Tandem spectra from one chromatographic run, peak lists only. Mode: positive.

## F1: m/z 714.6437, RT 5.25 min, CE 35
{"ions": [[260.1066, 6], [653.9578, 9], [654.0588, 14], [654.1591, 9], [654.2595, 7], [654.3591, 7], [678.3849, 5], [713.0632, 7], [714.6467, 100]]}

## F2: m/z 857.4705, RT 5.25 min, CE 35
{"ions": [[178.2871, 3], [260.1068, 4], [725.9300, 3], [789.9781, 3], [817.0710, 3], [817.1970, 5], [817.3218, 5], [817.4473, 6], [817.5728, 6], [817.6981, 4], [851.6742, 2], [851.8744, 2], [854.5094, 3], [855.5737, 3], [855.6733, 3], [855.7720, 3], [855.8754, 3], [857.4730, 100]]}

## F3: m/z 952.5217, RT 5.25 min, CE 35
{"ions": [[260.1069, 3], [725.9305, 2], [789.9783, 2], [854.0085, 2], [910.1774, 2], [913.5021, 2], [913.6999, 2], [913.9032, 2], [933.9405, 3], [934.0809, 2], [934.2263, 2], [934.3685, 2], [946.1857, 2], [947.4092, 2], [947.5242, 3], [947.6312, 2], [947.7457, 2], [950.4110, 2], [950.5244, 3], [950.6348, 3], [950.7482, 5], [950.8586, 4], [950.9697, 3], [952.5266, 100]]}

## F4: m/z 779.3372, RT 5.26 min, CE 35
{"ions": [[178.2828, 9], [260.1071, 10], [678.7208, 6], [725.9316, 8], [726.4017, 6], [726.5093, 22], [726.6216, 14], [726.7336, 12], [726.9539, 9], [761.7557, 6], [775.7930, 6], [777.7985, 7], [779.3434, 100]]}

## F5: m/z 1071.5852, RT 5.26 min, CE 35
{"ions": [[260.1070, 3], [373.1912, 1], [909.5090, 2], [909.8430, 2], [910.1783, 1], [1064.3325, 1], [1064.5924, 3], [1064.8458, 2], [1065.9583, 2], [1066.0848, 1], [1066.3370, 1], [1066.4581, 1], [1069.0885, 2], [1069.2090, 3], [1069.3407, 2], [1069.4636, 3], [1069.5909, 2], [1069.7129, 2], [1069.8433, 1], [1071.5887, 100]]}

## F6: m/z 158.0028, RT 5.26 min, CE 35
{"ions": [[55.0542, 2], [58.0651, 2], [60.9864, 10], [63.0021, 2], [63.9139, 1], [67.0540, 2], [70.0652, 2], [72.0444, 1], [75.9352, 1], [78.9969, 55], [84.0445, 2], [84.0806, 2], [87.0442, 3], [95.0490, 2], [95.0855, 4], [97.0075, 100], [98.0600, 2], [99.0118, 2], [102.0915, 2], [106.9919, 82], [112.0756, 8], [116.0705, 2], [119.1173, 1], [120.0235, 2], [125.0025, 69], [130.0081, 2], [131.1599, 1], [158.0028, 3]]}

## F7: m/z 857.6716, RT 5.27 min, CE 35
{"ions": [[178.2891, 4], [260.1068, 5], [682.6332, 3], [789.9786, 4], [790.4792, 4], [817.0713, 5], [817.1981, 7], [817.3218, 8], [817.4468, 9], [817.5737, 6], [817.6977, 8], [851.4724, 4], [851.6663, 5], [851.8713, 3], [852.7708, 3], [852.9708, 4], [853.2663, 3], [855.6724, 6], [855.7753, 4], [855.8734, 7], [857.6720, 100]]}

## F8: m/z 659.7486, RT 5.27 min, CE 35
{"ions": [[178.2804, 30], [178.2904, 18], [260.1070, 17], [509.0412, 13], [509.2920, 15], [546.5107, 14], [602.3491, 21], [602.6830, 19], [603.0159, 18], [653.8590, 38], [653.9595, 61], [654.0590, 52], [654.1595, 85], [654.2604, 52], [654.3599, 41], [654.6655, 16], [658.2096, 14], [659.7497, 100]]}

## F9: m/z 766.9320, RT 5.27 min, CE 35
{"ions": [[755.6202, 6], [755.7783, 7], [756.4671, 7], [756.6936, 8], [756.7762, 10], [756.8553, 10], [760.3806, 6], [762.1600, 6], [763.0847, 13], [763.7005, 8], [764.1626, 7], [765.2378, 7], [765.3176, 8], [765.3932, 14], [766.9333, 100]]}

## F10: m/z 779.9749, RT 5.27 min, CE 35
{"ions": [[178.2868, 22], [260.1070, 17], [678.7194, 13], [725.9320, 14], [726.4019, 12], [726.5088, 15], [726.6202, 28], [726.7325, 35], [726.8437, 18], [726.9536, 24], [774.3345, 13], [775.5183, 13], [775.7949, 12], [777.8848, 16], [777.9722, 17], [778.0674, 20], [778.1653, 15], [778.2493, 15], [779.9749, 100]]}

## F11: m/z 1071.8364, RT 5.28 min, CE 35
{"ions": [[260.1070, 6], [373.1911, 3], [910.1794, 4], [1060.3466, 3], [1064.2052, 3], [1064.3373, 5], [1064.5911, 4], [1064.8417, 3], [1065.8376, 2], [1065.9600, 4], [1066.2003, 3], [1069.2141, 5], [1069.3347, 4], [1069.5906, 8], [1069.7147, 4], [1071.8396, 100]]}

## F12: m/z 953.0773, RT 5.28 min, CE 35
{"ions": [[178.2847, 19], [260.1069, 9], [725.9283, 6], [854.0045, 6], [909.8475, 6], [913.7014, 7], [933.9393, 10], [934.0811, 12], [934.2201, 6], [934.3680, 7], [944.6352, 6], [946.5219, 8], [947.6372, 7], [947.7435, 10], [947.8572, 9], [949.1971, 6], [949.2963, 6], [950.4091, 6], [950.5229, 7], [950.6364, 23], [950.7469, 7], [950.8559, 8], [950.9663, 11], [951.0774, 10], [951.1904, 7], [953.0807, 100]]}

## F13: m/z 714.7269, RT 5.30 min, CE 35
{"ions": [[260.1069, 6], [653.8573, 7], [653.9594, 7], [654.0596, 7], [654.1589, 9], [654.2592, 5], [654.3593, 7], [712.8928, 5], [713.0614, 5], [713.1473, 9], [714.7282, 100]]}

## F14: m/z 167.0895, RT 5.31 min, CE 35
{"ions": [[56.9648, 11], [69.0697, 1], [79.0542, 3], [81.0697, 1], [84.9597, 100], [91.0542, 1], [92.0573, 1], [93.0698, 3], [94.0732, 3], [95.0490, 2], [102.9703, 17], [104.0576, 18], [107.0856, 3], [108.0527, 2], [109.0646, 1], [120.9809, 3], [121.0842, 92], [125.0601, 1], [125.0711, 1], [125.9864, 3], [132.0526, 1], [143.9969, 2], [149.0710, 1], [149.0964, 2], [151.0244, 1], [167.0898, 3]]}

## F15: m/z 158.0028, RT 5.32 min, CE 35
{"ions": [[56.0495, 2], [56.9648, 1], [57.0699, 1], [58.0651, 2], [60.9864, 6], [67.0542, 1], [69.0698, 1], [70.0651, 3], [71.0489, 1], [72.0443, 1], [78.9970, 31], [84.0443, 2], [84.0807, 1], [87.0440, 3], [87.0916, 1], [88.0758, 1], [95.0492, 1], [95.0855, 3], [97.0076, 100], [98.0599, 2], [106.9920, 48], [112.0756, 6], [113.0707, 2], [120.0236, 5], [125.0026, 70], [130.0079, 3], [130.1057, 1], [140.0708, 2], [144.9496, 1], [148.0188, 3], [158.0025, 3]]}

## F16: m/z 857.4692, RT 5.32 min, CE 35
{"ions": [[178.2821, 4], [678.3848, 4], [789.9757, 5], [812.1754, 4], [817.0723, 9], [817.3233, 8], [817.4478, 6], [817.5715, 6], [817.8234, 3], [831.5751, 3], [846.3621, 3], [851.6683, 5], [852.5761, 5], [854.2695, 6], [854.5782, 4], [855.6710, 9], [855.7738, 9], [855.8770, 4], [857.4728, 100]]}

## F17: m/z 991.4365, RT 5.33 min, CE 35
{"ions": [[178.2798, 21], [178.2904, 16], [593.3213, 62], [593.8224, 45], [594.3220, 24], [691.3826, 17], [691.8842, 13], [828.4681, 12], [982.1325, 14], [983.1202, 13], [986.4716, 10], [987.0046, 10], [987.4448, 13], [988.3786, 22], [988.5163, 11], [989.4976, 10], [989.6260, 10], [989.8816, 14], [991.4447, 100]]}

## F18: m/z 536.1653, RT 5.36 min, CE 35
{"ions": [[73.0466, 13], [82.8983, 3], [91.0573, 6], [146.9160, 2], [149.0448, 23], [167.0551, 15], [180.1811, 3], [193.2251, 3], [198.8569, 2], [221.0844, 7], [223.0638, 6], [225.0431, 5], [239.0953, 7], [265.0204, 3], [281.0514, 43], [283.0304, 6], [299.0621, 100], [301.2696, 3], [326.9662, 3], [344.9768, 24], [359.0289, 11], [362.7838, 3], [415.0383, 15], [503.1083, 24], [519.1391, 10], [536.1658, 5]]}

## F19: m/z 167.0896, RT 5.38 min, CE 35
{"ions": [[56.9647, 13], [79.0541, 4], [81.0699, 1], [84.9596, 100], [91.0544, 2], [93.0697, 2], [94.0732, 3], [95.0490, 2], [97.0645, 1], [102.9702, 17], [104.0576, 17], [105.0699, 1], [107.0605, 1], [107.0857, 3], [108.0525, 2], [109.0648, 3], [120.9809, 2], [121.0842, 77], [125.0711, 2], [125.9861, 3], [132.0526, 2], [143.9969, 3], [149.0449, 2], [149.0600, 2], [149.0711, 1], [149.0961, 3], [151.0243, 1], [167.0898, 2]]}

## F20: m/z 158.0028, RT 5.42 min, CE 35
{"ions": [[54.9741, 1], [57.0698, 1], [60.9864, 8], [63.0021, 1], [70.0650, 2], [78.9969, 40], [84.0442, 3], [87.0440, 1], [87.0917, 2], [95.0854, 2], [97.0075, 100], [102.0912, 2], [106.9918, 59], [112.0756, 4], [113.0709, 2], [120.0234, 4], [125.0025, 70], [130.0079, 4], [132.1353, 1], [134.9869, 2], [140.0711, 1], [148.0184, 2], [158.0027, 3]]}

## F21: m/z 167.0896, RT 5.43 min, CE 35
{"ions": [[55.0542, 2], [56.9647, 12], [79.0541, 4], [81.0335, 1], [81.0698, 2], [84.9596, 100], [91.0542, 2], [92.0575, 2], [93.0698, 2], [94.0732, 2], [95.0490, 2], [102.9702, 15], [104.0576, 16], [107.0855, 3], [108.0524, 1], [109.0647, 3], [120.9809, 4], [121.0842, 64], [122.0601, 1], [125.0711, 1], [125.9862, 3], [132.0526, 2], [143.9973, 2], [149.0448, 1], [149.0599, 1], [149.0710, 2], [149.0962, 2], [151.0241, 1], [167.0892, 1]]}

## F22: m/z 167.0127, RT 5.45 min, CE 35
{"ions": [[56.9647, 10], [79.0541, 3], [81.0332, 2], [84.9596, 100], [91.0540, 1], [92.0576, 2], [93.0697, 3], [94.0730, 2], [95.0492, 1], [102.9702, 15], [104.0575, 13], [105.0698, 1], [107.0603, 1], [107.0853, 3], [109.0647, 4], [120.9809, 4], [121.0841, 64], [125.9862, 3], [132.0525, 1], [143.9967, 1], [149.0710, 1], [149.0962, 1]]}

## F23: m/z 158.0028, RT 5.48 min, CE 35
{"ions": [[58.0652, 2], [60.9864, 12], [63.0022, 2], [67.0542, 3], [68.0609, 2], [69.0699, 2], [70.0651, 5], [71.0489, 1], [72.0445, 2], [74.0457, 1], [78.9970, 55], [82.0764, 2], [84.0443, 2], [87.0441, 3], [87.0918, 2], [95.0493, 2], [95.0856, 2], [97.0076, 100], [98.0605, 2], [102.0916, 2], [106.9920, 86], [112.0758, 8], [120.0237, 2], [125.0026, 71], [130.0079, 3], [131.1221, 2], [137.1254, 1], [140.0710, 2], [158.0031, 4]]}

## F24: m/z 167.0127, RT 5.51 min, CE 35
{"ions": [[56.9647, 13], [79.0540, 4], [81.0334, 1], [81.0697, 2], [84.9596, 100], [91.0542, 1], [92.0575, 2], [93.0698, 2], [94.0733, 2], [95.0490, 2], [97.0647, 1], [102.9702, 16], [104.0575, 13], [105.0697, 1], [107.0854, 2], [108.0525, 1], [109.0647, 3], [120.9808, 4], [121.0841, 72], [125.0709, 2], [125.9861, 4], [132.0527, 2], [143.9967, 2], [149.0455, 1], [149.0710, 1], [149.0958, 2], [151.0243, 1]]}

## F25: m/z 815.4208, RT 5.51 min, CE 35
{"ions": [[315.1662, 4], [600.3000, 4], [643.3632, 13], [643.8633, 10], [652.5654, 4], [695.1817, 4], [695.3858, 4], [695.5858, 3], [709.3923, 7], [717.3797, 8], [717.7131, 7], [718.0479, 8], [726.7946, 4], [766.4073, 3], [790.6893, 5], [790.9389, 7], [791.1885, 3], [791.4389, 4], [808.8667, 3], [811.2338, 4], [811.3356, 5], [812.3326, 3], [812.8755, 3], [815.4230, 100]]}

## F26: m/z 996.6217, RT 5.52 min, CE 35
{"ions": [[178.2866, 11], [209.0928, 2], [226.1193, 2], [315.1670, 3], [600.3016, 3], [643.3640, 9], [643.8651, 7], [784.4576, 2], [865.4101, 2], [867.1780, 2], [988.2910, 2], [989.9527, 2], [991.5153, 3], [993.1823, 2], [994.2884, 3], [994.5150, 3], [994.6252, 5], [994.7366, 7], [996.6279, 100]]}

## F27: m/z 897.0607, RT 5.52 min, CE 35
{"ions": [[178.2839, 3], [226.1183, 3], [315.1668, 3], [443.2609, 3], [600.3032, 4], [643.3629, 10], [643.8661, 8], [644.3671, 4], [694.9821, 3], [695.1839, 3], [695.3838, 4], [709.5926, 3], [709.7897, 3], [723.1957, 3], [865.4132, 3], [869.2281, 4], [886.4819, 3], [889.5632, 4], [892.2659, 4], [892.3674, 3], [892.4661, 4], [892.8563, 4], [894.4774, 3], [895.2687, 9], [895.3682, 4], [895.4720, 5], [897.0640, 100]]}

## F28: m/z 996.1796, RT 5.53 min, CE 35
{"ions": [[178.2879, 6], [226.1194, 7], [315.1673, 9], [600.3008, 8], [643.3636, 27], [643.8651, 20], [644.3663, 8], [865.4100, 10], [985.3967, 8], [988.0638, 6], [988.1803, 6], [988.6268, 6], [989.7383, 6], [989.8566, 7], [990.0640, 7], [991.1837, 6], [991.4020, 10], [993.5051, 6], [994.6233, 5], [996.1810, 100]]}

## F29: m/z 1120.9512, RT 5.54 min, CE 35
{"ions": [[178.2812, 9], [315.1675, 5], [643.3623, 8], [643.8643, 10], [644.3656, 5], [1076.0695, 6], [1105.5756, 5], [1109.6956, 5], [1111.1938, 4], [1114.9529, 4], [1115.0817, 5], [1115.2109, 7], [1115.3378, 5], [1118.4487, 5], [1118.8312, 10], [1119.0782, 6], [1120.9531, 100]]}

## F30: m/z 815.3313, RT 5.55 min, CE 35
{"ions": [[178.2851, 57], [600.3002, 8], [633.5489, 6], [643.3641, 21], [643.8635, 14], [644.3674, 11], [672.1786, 7], [695.1832, 9], [695.3851, 10], [717.3799, 13], [717.7142, 11], [727.0007, 7], [790.9388, 10], [791.1921, 15], [791.4415, 8], [800.5503, 15], [811.5961, 7], [812.5984, 12], [813.2548, 19], [813.6058, 8], [813.6880, 9], [815.3326, 100]]}

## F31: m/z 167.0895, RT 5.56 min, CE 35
{"ions": [[56.9647, 13], [79.0541, 3], [81.0701, 1], [84.9596, 100], [91.0542, 1], [93.0698, 3], [94.0731, 3], [95.0489, 2], [102.9702, 15], [104.0575, 13], [107.0602, 1], [107.0854, 3], [108.0525, 1], [109.0646, 3], [120.9807, 3], [121.0841, 68], [125.0710, 1], [125.9861, 4], [132.0526, 2], [143.9969, 2], [149.0710, 1], [149.0961, 1], [167.0896, 2]]}

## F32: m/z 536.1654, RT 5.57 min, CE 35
{"ions": [[73.0466, 8], [91.0571, 8], [149.0448, 25], [167.0553, 17], [170.0873, 2], [221.0845, 4], [223.0640, 5], [225.0431, 7], [239.0952, 7], [265.0201, 3], [281.0512, 32], [283.0304, 7], [299.0620, 100], [341.0181, 3], [344.9768, 22], [359.0286, 9], [362.3791, 3], [397.1768, 3], [413.3911, 2], [415.0373, 17], [467.7257, 2], [503.1086, 28], [519.1400, 9], [536.1672, 7]]}

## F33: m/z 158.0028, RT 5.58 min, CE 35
{"ions": [[55.0542, 2], [56.0493, 2], [58.0650, 2], [60.9863, 9], [63.0021, 2], [69.0697, 2], [70.0650, 4], [72.0444, 2], [73.9704, 2], [78.9969, 52], [84.0443, 3], [84.0808, 2], [87.0441, 4], [95.0856, 2], [97.0074, 100], [106.9918, 77], [112.0756, 6], [113.9979, 2], [119.0560, 1], [120.0235, 3], [125.0025, 63], [130.0079, 3], [158.0030, 3]]}

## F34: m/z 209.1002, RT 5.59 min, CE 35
{"ions": [[84.9596, 1], [94.0732, 1], [104.0575, 5], [121.0841, 100], [132.0525, 1], [163.0948, 6], [167.0897, 14]]}

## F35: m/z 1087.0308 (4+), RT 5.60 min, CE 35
{"ions": [[178.2852, 4], [364.1512, 5], [392.1459, 8], [544.2062, 7], [545.2103, 4], [562.2152, 7], [580.2316, 3], [661.2841, 22], [662.2878, 5], [679.2926, 4], [916.9605, 3], [917.4642, 4], [1085.5168, 4], [1087.0385, 18], [1094.1172, 4], [1152.5848, 5], [1158.2468, 6], [1158.5775, 4], [1184.2645, 6], [1184.5995, 4], [1184.9302, 5], [1189.9296, 8], [1190.2611, 12], [1190.5997, 15], [1190.9310, 10], [1191.2655, 3], [1216.5979, 3], [1217.2700, 6], [1222.2798, 36], [1222.6139, 82], [1222.9471, 100], [1223.2819, 63], [1223.6150, 14], [1289.9598, 3], [1318.6665, 4], [1736.3722, 5]]}

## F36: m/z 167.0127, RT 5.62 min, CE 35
{"ions": [[56.9647, 11], [67.0543, 1], [79.0541, 5], [81.0697, 2], [84.9596, 99], [91.0542, 2], [92.0574, 1], [93.0698, 2], [94.0730, 3], [95.0491, 2], [102.9702, 15], [104.0575, 18], [105.0699, 2], [107.0855, 3], [108.0524, 2], [109.0646, 3], [111.0443, 1], [120.9808, 4], [121.0841, 100], [125.9863, 4], [132.0525, 2], [139.1119, 1], [143.9971, 1], [149.0711, 1], [149.0962, 1]]}

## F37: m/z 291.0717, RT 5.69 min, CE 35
{"ions": [[76.9672, 5], [159.9932, 5], [213.8545, 5], [219.0916, 5], [291.0723, 100]]}

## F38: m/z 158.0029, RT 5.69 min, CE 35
{"ions": [[57.0698, 3], [58.0650, 2], [60.9864, 7], [63.0021, 2], [67.0541, 2], [70.0650, 2], [78.9969, 54], [84.0444, 3], [84.0806, 2], [87.0441, 5], [87.0917, 2], [95.0854, 2], [97.0075, 100], [98.0601, 3], [99.9935, 2], [102.0914, 2], [106.9919, 86], [108.8701, 2], [112.0756, 8], [112.8746, 1], [113.0707, 2], [120.0237, 2], [125.0025, 63], [130.0078, 3], [130.0649, 5], [140.0706, 3], [150.0103, 2], [158.0028, 3]]}

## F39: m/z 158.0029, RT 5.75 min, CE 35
{"ions": [[55.0176, 2], [56.0493, 2], [59.0646, 2], [60.9863, 6], [63.0020, 3], [69.0334, 2], [69.0700, 2], [70.0650, 5], [74.9421, 2], [78.9969, 53], [84.0445, 2], [87.0440, 2], [95.0491, 2], [95.0854, 5], [97.0075, 100], [98.0598, 3], [99.9430, 2], [106.9918, 81], [112.0756, 7], [116.0700, 2], [120.0238, 3], [125.0025, 64], [130.0079, 3]]}

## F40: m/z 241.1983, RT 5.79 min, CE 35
{"ions": [[65.9788, 4], [75.0260, 78], [78.9694, 4], [81.0698, 4], [93.0366, 100], [93.0699, 5], [118.1034, 4], [119.0520, 4], [176.9814, 5], [197.7760, 4], [199.9973, 5], [213.1671, 7], [241.1989, 31]]}

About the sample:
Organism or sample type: Homo sapiens
Instrument: Thermo Orbitrap Fusion Lumos Tribrid
Clinical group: leukemia
Method: reversed-phase positive mode
Material: pre-infusion CD19 CAR-T cells
Sample: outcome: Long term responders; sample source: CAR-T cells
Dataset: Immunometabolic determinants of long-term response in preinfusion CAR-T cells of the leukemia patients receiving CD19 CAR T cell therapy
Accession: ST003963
